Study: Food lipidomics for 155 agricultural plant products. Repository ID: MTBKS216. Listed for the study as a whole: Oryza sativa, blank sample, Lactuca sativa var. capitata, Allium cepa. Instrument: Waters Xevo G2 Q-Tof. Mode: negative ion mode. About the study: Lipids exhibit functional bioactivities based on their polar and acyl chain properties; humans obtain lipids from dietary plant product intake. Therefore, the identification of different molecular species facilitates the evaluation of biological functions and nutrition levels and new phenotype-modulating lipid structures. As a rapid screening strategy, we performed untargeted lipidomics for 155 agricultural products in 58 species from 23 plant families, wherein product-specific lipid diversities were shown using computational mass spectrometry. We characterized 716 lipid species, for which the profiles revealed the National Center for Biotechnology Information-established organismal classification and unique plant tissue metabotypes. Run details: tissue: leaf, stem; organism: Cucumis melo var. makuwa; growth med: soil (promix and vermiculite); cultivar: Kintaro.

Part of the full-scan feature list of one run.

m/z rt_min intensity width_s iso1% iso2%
1015.514 4.54 3.8e2 8 - -
670.456 4.54 2.9e2 9 - -
1033.522 4.54 2.8e2 7 - -
1020.509 4.55 6.9e2 6 83 -
1018.532 4.55 4.8e2 4 - -
1057.578 4.55 4.0e2 8 - -
219.849 4.55 3.6e2 9 - -
979.521 4.55 3.0e2 9 - -
1028.536 4.57 4.0e2 11 - -
691.428 4.57 3.3e2 9 - -
1055.573 4.57 2.8e2 7 - -
822.553 4.58 6.0e2 6 - -
946.674 4.58 5.3e2 4 - -
806.581 4.59 7.5e2 12 - -
669.454 4.59 6.2e2 5 - -
868.582 4.59 5.0e2 6 - -
824.541 4.59 4.7e2 11 - -
794.539 4.59 3.7e2 4 - -
299.203 4.59 2.9e2 4 - -
821.575 4.60 6.8e2 4 - -
747.515 4.60 4.0e2 4 - -
124.053 4.61 2.4e2 9 - -
872.599 4.61 2.4e2 5 - -
1529.144 4.62 7.0e2 5 - -
494.459 4.62 6.1e2 6 - -
1016.660 4.62 5.1e2 5 42 -
841.572 4.62 2.9e2 7 - -
719.488 4.62 2.8e2 3 - -
691.438 4.62 2.6e2 2 - -
1530.126 4.62 2.3e2 6 - -
106.042 4.62 2.0e2 4 - -
966.637 4.63 5.7e2 4 - -
869.602 4.63 5.6e2 5 - -
849.586 4.63 3.1e2 4 - -
851.577 4.65 6.8e2 4 49 -
695.460 4.65 4.4e2 6 - -
584.526 4.65 4.3e2 4 - -
144.881 4.65 2.1e2 11 - -
770.567 4.66 6.0e2 7 - -
1528.100 4.66 2.6e2 5 - -
432.629 4.66 2.1e2 5 - -
822.563 4.67 6.6e2 8 - -
844.603 4.67 4.6e2 6 - -
898.577 4.67 2.8e2 8 66 -
883.565 4.67 2.5e2 5 - -
745.503 4.67 2.3e2 4 - -
791.550 4.67 2.1e2 5 - -
833.606 4.68 5.9e2 4 - -
997.500 4.68 3.2e2 4 - -
670.447 4.68 3.1e2 17 - -
936.501 4.68 3.1e2 2 - -
771.582 4.68 2.9e2 7 - -
671.459 4.69 4.5e2 6 - -
819.575 4.69 3.9e2 8 - -
693.451 4.69 3.7e2 4 - -
148.053 4.69 2.8e2 3 - -
691.443 4.69 2.3e2 4 - -
818.590 4.70 5.4e2 8 - -
777.574 4.70 4.9e2 3 - -
824.556 4.70 4.8e2 8 - -
714.506 4.70 3.0e2 4 - -
845.608 4.70 2.4e2 3 - -
571.498 4.70 6.1e2 3 - -
695.508 4.70 5.4e2 3 - -
870.614 4.70 3.7e2 5 - -
771.568 4.70 3.4e2 4 - -
823.566 4.70 3.1e2 6 - -
858.613 4.72 2.5e2 4 - -
856.601 4.74 6.7e2 5 - -
829.582 4.74 5.6e2 5 - -
137.010 4.74 2.3e2 7 - -
221.841 4.74 2.0e2 9 - -
195.810 4.75 7.6e2 4 - -
1002.536 4.75 5.9e2 5 - -
1039.559 4.75 3.3e2 3 - -
981.506 4.75 2.8e2 3 - -
101.932 4.75 2.1e2 5 - -
1019.526 4.76 6.2e2 5 - -
199.808 4.76 5.6e2 5 - -
803.572 4.76 5.5e2 3 - -
1020.516 4.76 5.2e2 4 - -
1022.515 4.76 3.7e2 4 - -
1023.545 4.76 3.6e2 2 - -
1025.548 4.76 2.6e2 4 - -
1037.522 4.76 2.1e2 4 - -
998.508 4.77 2.7e2 5 - -
1095.388 4.77 2.4e2 4 - -
320.718 4.79 2.6e2 4 - -
1006.511 4.80 4.1e2 5 - -
994.494 4.80 7.2e2 3 - -
999.532 4.80 5.0e2 7 - -
299.202 4.80 3.9e2 8 - -
821.562 4.80 3.2e2 2 - -
863.668 4.81 2.0e2 3 - -
899.667 4.83 5.4e2 6 - -
904.655 4.83 2.7e2 5 - -
941.512 4.84 3.3e2 3 - -
794.566 4.84 2.6e2 6 - -
820.562 4.85 3.8e2 5 - -
545.464 4.85 2.0e2 4 - -
671.469 4.86 4.4e2 10 - -
691.434 4.86 4.2e2 9 - -
670.324 4.86 2.8e2 4 - -
825.552 4.86 2.7e2 5 - -
576.470 4.86 2.1e2 6 - -
544.449 4.87 6.9e2 3 - -
180.840 4.87 6.4e2 19 - -
609.404 4.87 4.9e2 4 - -
546.455 4.87 4.0e2 4 - -
670.461 4.87 4.0e2 5 - -
608.401 4.88 7.0e2 4 - -
671.311 4.88 4.6e2 3 - -
828.575 4.88 4.6e2 4 - -
381.364 4.88 2.7e2 4 - -
293.178 4.88 2.0e2 4 - -
820.553 4.89 5.8e2 3 52 41
842.583 4.89 3.2e2 6 - -
844.603 4.89 3.1e2 5 - -
846.579 4.90 2.7e2 4 - -
845.622 4.90 2.6e2 4 - -
714.512 4.90 2.3e2 7 - -
776.615 4.91 5.0e2 5 - -
819.545 4.91 2.6e2 8 - -
144.880 4.91 2.6e2 5 - -
939.510 4.91 2.1e2 7 - -
692.447 4.91 2.0e2 6 - -
450.349 4.92 7.4e2 5 - -
136.051 4.92 3.2e2 6 - -
928.625 4.92 3.1e2 7 - -
697.493 4.92 2.1e2 3 - -
744.551 4.93 5.9e2 4 - -
826.565 4.93 5.2e2 8 - -
928.646 4.93 4.6e2 4 - -
858.608 4.94 4.1e2 8 - -
257.827 4.94 2.4e2 4 - -
324.712 4.94 2.0e2 7 - -
972.512 4.94 2.0e2 5 - -
1049.506 4.95 5.7e2 5 - -
912.671 4.95 5.2e2 3 - -
564.284 4.95 4.6e2 4 - -
1015.514 4.95 3.2e2 7 - -
1112.477 4.95 2.9e2 5 - -
123.056 4.95 2.6e2 6 - -
101.938 4.95 2.4e2 8 - -
925.491 4.96 6.8e2 4 - -
1049.484 4.96 6.4e2 5 - -
1012.552 4.96 4.8e2 4 - -
975.533 4.96 4.8e2 4 - -
926.480 4.96 3.0e2 3 - -
914.647 4.96 2.9e2 3 - -
976.521 4.96 2.5e2 3 - -
1011.544 4.96 2.3e2 7 - -
107.027 4.96 2.1e2 7 - -
831.605 4.97 4.9e2 5 - -
974.538 4.97 4.7e2 4 - -
1014.499 4.97 2.9e2 5 - -
927.500 4.97 2.3e2 5 - -
825.570 4.97 2.3e2 4 - -
829.570 4.98 3.3e2 6 - -
894.601 4.98 3.0e2 3 - -
144.877 4.98 2.9e2 3 - -
973.559 4.98 2.7e2 5 - -
788.618 4.99 4.9e2 5 - -
1012.537 4.99 2.5e2 3 - -
134.891 4.99 2.0e2 4 - -
900.610 4.99 2.0e2 3 - -
691.441 4.99 4.4e2 6 - -
998.707 4.99 2.8e2 2 - -
693.453 4.99 6.3e2 8 - -
142.884 4.99 3.8e2 1 - -
854.600 4.99 3.6e2 2 - -
134.039 4.99 1.9e2 3 - -
860.631 5.00 7.2e2 1 - -
956.598 5.00 6.5e2 3 39 -
974.715 5.00 3.2e2 2 - -
1037.528 5.00 2.6e2 2 - -
849.611 5.00 2.3e2 2 - -
180.843 5.00 5.5e2 6 - -
988.503 5.00 4.9e2 1 - -
1029.538 5.00 3.6e2 2 - -
672.469 5.00 2.6e2 2 - -
134.034 5.00 2.2e2 5 - -
997.712 5.01 5.0e2 5 - -
870.608 5.01 2.8e2 2 - -
926.525 5.01 2.8e2 3 - -
972.532 5.01 3.6e2 3 - -
769.562 5.02 5.2e2 1 - -
180.839 5.02 7.8e2 3 - -
440.419 5.02 5.8e2 4 - -
828.579 5.02 5.7e2 6 - -
768.556 5.02 5.0e2 5 - -
144.923 5.02 2.2e2 3 - -
758.494 5.02 2.1e2 2 - -
867.638 5.03 6.1e2 2 - -
219.847 5.03 3.7e2 7 - -
988.490 5.03 3.4e2 1 - -
824.547 5.03 3.3e2 2 69 -
983.530 5.03 3.3e2 3 - -
134.895 5.03 2.6e2 4 - -
595.435 5.03 2.6e2 2 - -
772.582 5.03 2.6e2 1 - -
843.559 5.03 2.2e2 2 - -
130.039 5.03 2.1e2 2 - -
823.573 5.03 2.0e2 2 - -
950.662 5.03 2.0e2 3 - -
767.557 5.04 5.2e2 2 - -
137.009 5.04 2.9e2 2 - -
923.495 5.04 2.0e2 2 - -
802.562 5.04 5.2e2 2 - -
946.580 5.04 3.1e2 4 - -
913.688 5.04 2.8e2 3 80 -
1113.517 5.04 2.4e2 2 - -
533.442 5.04 5.8e2 4 - -
695.470 5.04 4.0e2 5 - -
1111.491 5.04 3.7e2 2 - -
942.647 5.04 3.1e2 2 - -
990.653 5.04 2.4e2 3 - -
1067.498 5.04 2.2e2 2 - -
1009.564 5.05 3.6e2 1 - -
320.720 5.05 3.6e2 3 - -
870.596 5.05 2.3e2 2 - -
1008.508 5.05 4.1e2 2 - -
830.673 5.05 3.8e2 2 - -
148.054 5.05 3.0e2 1 - -
124.054 5.05 2.1e2 1 - -
782.569 5.06 5.4e2 5 66 -
1021.486 5.06 4.9e2 2 - -
1083.509 5.06 4.1e2 3 - -
544.466 5.06 3.5e2 3 - -
856.610 5.06 5.9e2 3 54 51
671.463 5.06 5.8e2 8 - -
199.804 5.06 4.7e2 3 - -
842.559 5.06 2.9e2 2 - -
544.458 5.07 4.3e2 3 - -
533.430 5.07 3.7e2 3 - -
829.576 5.07 3.0e2 3 - -
831.611 5.07 2.8e2 2 - -
440.426 5.07 2.6e2 3 - -
987.496 5.07 6.5e2 9 72 107
956.546 5.07 4.7e2 2 - -
1028.552 5.07 3.6e2 2 - -
1067.532 5.07 3.0e2 2 - -
877.649 5.07 2.8e2 2 - -
927.633 5.07 2.7e2 2 - -
943.662 5.07 2.5e2 2 - -
967.523 5.07 2.5e2 2 - -
1038.497 5.07 2.2e2 3 - -
1086.497 5.07 6.3e2 1 - -
855.565 5.07 3.9e2 3 - -
803.569 5.07 2.9e2 1 - -
824.524 5.07 2.8e2 2 - -
1111.509 5.07 2.1e2 4 - -
876.660 5.08 6.6e2 2 - -
856.594 5.08 3.8e2 5 - -
945.505 5.08 3.0e2 2 - -
695.463 5.08 4.1e2 2 - -
322.718 5.08 3.8e2 2 - -
670.446 5.09 3.9e2 2 - -
831.596 5.09 3.8e2 3 - -
1012.544 5.09 3.5e2 5 - -
893.665 5.09 3.3e2 3 - -
1008.528 5.09 3.2e2 3 - -
1010.534 5.10 5.9e2 2 - -
876.670 5.10 4.0e2 2 - -
320.719 5.10 3.4e2 2 - -
1000.537 5.10 3.2e2 3 - -
859.627 5.10 2.2e2 2 - -
961.503 5.10 7.2e2 1 - -
802.561 5.10 6.5e2 3 - -
1014.503 5.10 5.3e2 5 - -
1085.497 5.10 4.9e2 3 - -
945.485 5.10 3.6e2 5 - -
148.052 5.10 3.0e2 2 - -
962.479 5.10 2.6e2 2 - -
992.545 5.10 2.5e2 5 - -
997.717 5.10 2.2e2 2 - -
833.600 5.10 6.7e2 1 - -
943.504 5.10 5.4e2 5 - -
1013.533 5.10 3.5e2 5 - -
843.578 5.10 2.6e2 3 - -
134.894 5.10 2.1e2 2 - -
127.052 5.11 3.5e2 3 - -
984.537 5.11 3.1e2 3 - -
182.832 5.11 2.3e2 2 - -
983.517 5.11 6.3e2 2 - -
106.041 5.11 4.6e2 1 - -
843.595 5.11 4.4e2 4 35 -
995.537 5.11 4.0e2 3 - -
901.553 5.11 3.5e2 1 - -
1068.521 5.11 3.1e2 5 - -
1069.503 5.11 3.0e2 5 - -
849.596 5.11 2.1e2 3 - -
800.541 5.12 4.0e2 3 - -
968.552 5.12 2.3e2 3 - -
957.545 5.12 2.0e2 2 - -
1011.548 5.12 4.6e2 4 - -
865.634 5.12 2.9e2 2 - -
803.560 5.12 2.6e2 4 - -
693.443 5.13 6.1e2 4 - -
951.493 5.13 4.8e2 2 - -
1068.503 5.13 4.8e2 5 - -
854.588 5.13 4.0e2 5 - -
1112.496 5.13 3.5e2 2 - -
995.530 5.13 4.3e2 4 - -
782.589 5.13 3.2e2 1 - -
124.051 5.13 3.0e2 2 - -
828.589 5.13 2.3e2 2 - -
1021.532 5.13 5.3e2 2 - -
439.417 5.13 4.4e2 3 - -
1008.546 5.13 3.0e2 2 - -
824.537 5.13 2.7e2 3 - -
829.602 5.13 2.6e2 2 - -
988.513 5.14 7.0e2 3 - -
830.586 5.14 7.0e2 2 - -
833.594 5.14 3.8e2 2 - -
1039.517 5.14 2.6e2 4 - -
533.458 5.14 7.5e2 3 29 -
136.052 5.14 2.4e2 5 - -
693.455 5.15 5.1e2 4 - -
962.485 5.15 3.6e2 1 - -
946.503 5.15 2.7e2 2 - -
800.535 5.15 3.7e2 2 - -
695.456 5.15 4.8e2 2 - -
1086.519 5.15 4.8e2 1 - -
322.715 5.15 3.8e2 2 - -
868.596 5.15 3.0e2 3 - -
1037.519 5.15 3.0e2 4 - -
982.529 5.16 6.6e2 4 - -
1084.507 5.16 6.5e2 3 - -
802.557 5.16 5.4e2 3 - -
1027.463 5.16 5.3e2 1 - -
144.880 5.16 5.0e2 1 - -
999.527 5.16 7.7e2 2 - -
1021.480 5.16 4.4e2 3 - -
107.024 5.16 2.0e2 3 - -
895.619 5.16 2.0e2 2 - -
723.553 5.17 6.8e2 2 - -
867.588 5.17 3.8e2 3 - -
1009.559 5.17 3.1e2 2 - -
856.602 5.17 3.1e2 2 - -
221.848 5.17 2.7e2 1 - -
1039.502 5.17 2.5e2 5 - -
694.450 5.17 2.3e2 1 - -
626.544 5.18 7.4e2 3 27 -
959.484 5.18 6.4e2 3 73 -
973.530 5.18 5.8e2 9 - -
599.529 5.18 4.0e2 1 - -
159.973 5.18 2.5e2 2 - -
142.880 5.18 2.2e2 2 - -
690.563 5.18 6.0e2 3 - -
1111.491 5.18 2.0e2 2 - -
987.508 5.18 7.6e2 2 - -
691.426 5.18 4.6e2 2 - -
828.574 5.18 3.3e2 2 - -
123.058 5.18 2.9e2 3 - -
841.582 5.19 2.6e2 3 - -
1009.530 5.19 2.3e2 4 - -
652.587 5.20 7.5e2 3 - -
1023.538 5.20 4.0e2 7 - -
122.038 5.20 3.6e2 2 - -
670.441 5.20 2.4e2 4 - -
1007.529 5.22 6.1e2 13 - -
931.496 5.22 4.3e2 9 - -
1013.543 5.22 4.2e2 10 - -
993.538 5.22 3.9e2 4 - -
1050.497 5.22 3.3e2 8 - -
219.847 5.24 6.0e2 13 - -
936.521 5.24 5.9e2 6 - -
1057.565 5.24 3.0e2 9 - -
941.720 5.26 5.2e2 9 - -
1083.391 5.26 5.2e2 9 76 -
940.185 5.26 4.4e2 7 - -
1037.449 5.27 6.4e2 8 88 98
1031.544 5.27 4.5e2 12 79 -
941.189 5.27 4.4e2 6 - -
1029.436 5.27 2.9e2 7 - -
1056.554 5.29 6.2e2 9 - -
985.543 5.29 5.2e2 11 - -
844.677 5.29 5.0e2 5 - -
1002.537 5.29 4.8e2 13 - -
134.896 5.29 4.1e2 11 - -
1075.588 5.29 4.0e2 9 - -
1041.560 5.29 3.4e2 7 - -
1008.560 5.32 4.9e2 6 - -
1071.377 5.32 4.9e2 9 67 79
1005.507 5.32 4.7e2 9 - -
842.580 5.32 4.4e2 13 - -
1049.523 5.32 4.3e2 10 - -
255.825 5.32 3.6e2 6 - -
1074.568 5.32 2.4e2 11 - -
1023.555 5.34 5.2e2 10 - -
961.539 5.34 4.8e2 9 - -
1008.533 5.34 4.7e2 11 - -
992.553 5.34 4.3e2 7 - -
980.544 5.34 4.2e2 10 - -
967.532 5.34 3.6e2 7 - -
1049.500 5.34 3.3e2 14 - -
1047.572 5.34 3.3e2 7 75 -
963.527 5.34 2.3e2 12 - -
1043.581 5.34 2.1e2 12 - -
